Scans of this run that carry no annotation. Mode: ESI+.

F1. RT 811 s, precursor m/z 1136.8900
173.160:100
609.102:47
231.211:39
690.187:39
291.237:37
59.047:35
405.312:35
1119.526:35
1044.760:33
173.149:32
232.199:32

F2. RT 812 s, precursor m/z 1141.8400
369.120:100
1097.597:60
741.813:52
656.472:50
1124.850:50

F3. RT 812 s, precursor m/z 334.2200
197.125:100
199.117:66
199.155:65
114.039:56
215.067:46
198.144:44
293.221:31
264.203:29
207.100:28
109.101:26

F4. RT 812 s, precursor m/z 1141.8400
1141.837:100
739.422:9
842.006:8
654.721:5
388.758:4
709.421:4

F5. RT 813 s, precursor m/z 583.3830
177.111:100
283.180:52
89.057:47
371.236:41
353.245:40
483.440:40
498.401:35
99.116:26
253.204:25
330.033:23
565.440:23
367.267:21
233.172:20
513.220:20
527.323:20
566.451:20
235.145:18
268.262:18
373.100:18

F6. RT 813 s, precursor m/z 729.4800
663.406:100
681.810:72
709.446:54
193.141:33
151.082:31
249.186:27
711.684:27
139.077:24
514.169:23

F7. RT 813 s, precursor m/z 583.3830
133.088:100
337.296:74
371.216:51
247.100:41
268.180:41
73.048:37
476.463:36
207.099:31
448.676:31
177.112:30
280.269:30
87.048:29
137.130:27
538.460:27
73.064:26
259.133:25
283.198:25
340.209:25

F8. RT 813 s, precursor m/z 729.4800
328.211:100
329.186:54
274.225:48
280.092:46
151.118:42
670.438:39
423.173:28
261.219:26
312.339:26
630.439:26
469.176:25
498.805:25
628.188:25
713.848:25
423.240:23
279.091:22
655.368:22

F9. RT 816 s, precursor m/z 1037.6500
1037.635:100
462.245:13
980.708:12
923.358:8
992.743:8
294.700:7
646.487:7

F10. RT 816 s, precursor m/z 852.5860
852.592:100
491.372:97
185.082:73
405.111:63
561.958:63
593.312:55
494.247:52
599.490:47
817.191:47
837.364:47

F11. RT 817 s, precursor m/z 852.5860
852.575:100
573.318:36
809.562:28
679.437:24
753.952:21
372.095:19
349.266:18
121.095:17
125.138:17
553.373:17
732.513:17
771.602:17
198.081:16

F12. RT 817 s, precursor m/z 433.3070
149.023:100
149.032:28
150.026:11
306.294:5
145.061:5
314.183:4
391.377:4
347.173:4
262.229:3
261.815:3
147.968:3
151.916:3
195.139:3
392.299:3

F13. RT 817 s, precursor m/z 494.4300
270.243:100
450.262:19
136.120:13
252.233:10
100.114:10
294.279:9
83.087:8
334.171:6
98.983:6
308.289:6
176.196:6
140.122:5
207.131:5
224.950:5
224.941:4
294.211:4
330.106:4
451.269:4

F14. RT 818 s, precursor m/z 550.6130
550.610:100
439.209:44
504.302:40
117.089:23
497.032:23
241.141:22
421.314:17
479.775:17
310.315:16
333.167:16
467.439:16
490.448:16
183.038:15
215.020:15
350.247:15
384.263:15

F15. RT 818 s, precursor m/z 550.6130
355.195:100
474.380:100
470.413:81
130.158:74
298.348:74
324.652:74
97.104:68
282.275:68
427.342:68
488.494:68
351.134:64
407.241:64
439.215:61
495.249:61

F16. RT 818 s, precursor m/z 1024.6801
823.768:100
1017.205:92
718.467:75
979.996:75

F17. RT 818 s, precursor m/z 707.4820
663.465:100
439.342:8
662.433:7
553.332:6
279.101:6
355.220:6
391.275:6
628.517:6
199.108:5
665.423:5
174.001:5
523.935:5

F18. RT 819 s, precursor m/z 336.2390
249.116:100
296.933:79
97.100:76
194.019:76
320.233:76
197.058:73
252.174:73
298.270:73
223.092:67
306.140:67
278.183:64
99.084:61
167.996:61
254.142:61
318.134:58
109.099:55
123.077:55

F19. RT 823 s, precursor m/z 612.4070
177.129:100
305.295:67
599.620:67
388.244:64
523.341:64
107.068:55
173.156:55
268.285:55
360.320:55
441.294:55
444.196:55
448.293:55
577.369:55

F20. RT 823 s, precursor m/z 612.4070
430.257:100
525.831:84
93.069:76
117.087:73
335.217:68
133.092:59
221.128:59
277.207:59
517.341:59
598.016:59
223.060:57
470.719:57
481.432:54
556.933:51

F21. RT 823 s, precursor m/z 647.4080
647.413:100
535.312:11
168.070:8
256.222:8
103.987:7
159.097:7
215.164:7
355.240:7

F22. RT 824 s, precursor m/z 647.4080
327.259:100
90.058:89
311.308:81
330.231:68
561.369:57
479.234:53
587.553:53
281.258:51
505.375:51
533.417:51
443.688:45
535.301:45
605.466:45
427.342:43
237.154:41
253.110:41
174.123:38
508.113:38
524.902:36
367.117:34
536.297:34

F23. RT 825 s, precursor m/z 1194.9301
1194.921:100
1133.670:11
870.583:6
115.108:6
275.214:6
596.456:6
707.479:6
911.104:6
173.159:5
859.581:5
812.585:5
922.128:5
1026.913:4
1177.795:4

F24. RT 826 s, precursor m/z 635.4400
635.440:100
278.145:21
358.327:7
415.382:6
455.377:6
355.273:6
608.370:6
223.057:6
325.075:5
362.010:5
577.999:5
590.365:5
607.354:5
618.355:5

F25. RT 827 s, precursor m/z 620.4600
620.455:100
521.290:43
115.117:42
205.206:37
304.306:36
175.144:32
173.146:19
210.154:15
388.234:15
434.254:15
115.111:11

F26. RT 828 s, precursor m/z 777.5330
777.541:100
341.039:9
736.446:8
723.443:5
612.439:4
453.291:4
645.412:4
365.151:4
629.463:4
347.211:3
431.090:3
441.979:3
734.562:3

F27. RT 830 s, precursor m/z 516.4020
207.124:100
369.270:42
473.374:40
444.210:32
196.136:29
476.263:29
477.244:28
265.779:26
295.169:26

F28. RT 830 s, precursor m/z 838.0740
838.078:100
214.137:11
564.346:9
433.113:7
797.039:6
483.341:6
580.124:6
604.935:6
117.098:6
747.727:6
821.722:6
583.717:6
164.110:5
217.047:5
496.362:5

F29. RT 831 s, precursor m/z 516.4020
476.245:100
516.404:35
477.261:19
475.366:18
190.051:16
177.030:15
98.105:15

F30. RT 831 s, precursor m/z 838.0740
838.077:100
534.974:12
155.078:10
780.728:10
283.258:9
635.442:9
638.383:9

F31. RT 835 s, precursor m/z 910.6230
910.626:100
539.430:28
563.170:15
195.134:10
561.418:10
634.413:7
828.649:7

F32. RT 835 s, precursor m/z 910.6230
910.629:100
349.241:72
662.942:62
378.276:60
894.006:57
815.074:55
358.837:50
157.115:47
510.252:45

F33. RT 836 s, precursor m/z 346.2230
88.076:100
117.040:100
264.143:74
331.083:70
269.029:67

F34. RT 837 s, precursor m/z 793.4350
793.437:100
779.115:17
255.232:9
764.868:8
744.984:6
583.480:6
217.204:6
280.263:6
338.111:6
708.448:6

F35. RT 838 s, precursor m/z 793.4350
793.441:100
614.729:6
775.572:6
640.443:5
537.428:5
776.527:5
238.184:4
621.410:4
712.940:4
337.244:4
758.003:4

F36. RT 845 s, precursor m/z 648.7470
402.359:100
465.333:45
281.192:33
607.386:31
397.128:28

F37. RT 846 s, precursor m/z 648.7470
225.027:100
117.093:81
511.438:78
561.361:75
638.485:75
116.080:69
118.094:62
503.318:62
59.050:56
115.110:56
173.106:56
447.288:56
498.820:56

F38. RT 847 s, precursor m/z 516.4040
134.984:100
387.159:90
480.374:60
506.732:60

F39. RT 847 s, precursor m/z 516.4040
251.094:100
406.117:100
433.239:86

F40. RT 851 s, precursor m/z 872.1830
872.180:100
538.195:7
830.973:5
348.028:4
679.535:4
836.501:4
115.077:4
510.888:4
712.971:4
657.498:3
109.098:3

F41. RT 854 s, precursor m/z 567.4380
175.137:100
171.105:97
220.098:65
163.070:62
556.745:59
219.061:54
358.155:49
495.320:49

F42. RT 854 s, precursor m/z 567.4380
177.111:100
443.809:69
558.120:47
174.895:44
371.241:44
438.299:44
467.309:44
476.308:44
389.265:40
398.304:38
186.122:36
445.803:36
494.302:35
439.842:33

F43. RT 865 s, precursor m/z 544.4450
436.403:100
504.434:66
292.190:62
295.100:62
498.266:62

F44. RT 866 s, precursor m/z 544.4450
302.253:100
470.302:97
456.307:84
358.151:77
307.051:74
159.117:61
402.210:61
496.324:61
507.398:61
498.275:58

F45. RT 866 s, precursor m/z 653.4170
562.390:100
624.350:48
608.378:38
609.456:36
453.941:31
595.390:31
487.331:30
552.312:30
573.470:30
604.421:30

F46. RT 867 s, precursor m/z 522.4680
152.109:100
152.115:28
252.197:26
170.115:16
170.131:11
478.361:9
138.096:8
296.295:7
279.220:7
365.260:7
449.369:6
153.113:6
216.924:6
268.264:6
166.087:6
495.222:6

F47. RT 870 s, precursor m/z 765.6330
255.231:100
765.635:89
737.579:71
301.272:68
504.100:55
719.368:55
749.914:53
475.034:50
264.112:47
369.229:47
762.007:47

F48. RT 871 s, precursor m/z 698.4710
653.500:100
274.108:53
435.266:51
357.177:45
175.126:43
447.304:40
505.335:40
514.756:40
217.083:38
314.271:38
397.234:38
429.313:38

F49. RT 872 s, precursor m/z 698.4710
687.199:100
652.339:86
444.136:69
555.536:69
273.184:57
302.202:57
585.562:57
600.208:57
458.187:54
622.410:54

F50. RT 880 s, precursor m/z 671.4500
133.091:100
355.342:100
634.302:68
385.282:64
498.494:61
532.337:59
217.082:57
235.142:55
328.158:55
626.349:52
630.968:52
275.118:45
441.293:45
173.142:41
223.138:41
373.310:41
609.574:41

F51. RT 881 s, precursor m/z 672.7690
672.762:100
459.296:74
432.260:54
632.035:28
131.095:25
189.056:24
627.521:23
235.097:22
587.142:21
590.954:20

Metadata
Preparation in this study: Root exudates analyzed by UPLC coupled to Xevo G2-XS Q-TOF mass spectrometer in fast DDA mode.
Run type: pooled QC
Data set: CoverCrop RootExudates LCMS/MS DDA
Repository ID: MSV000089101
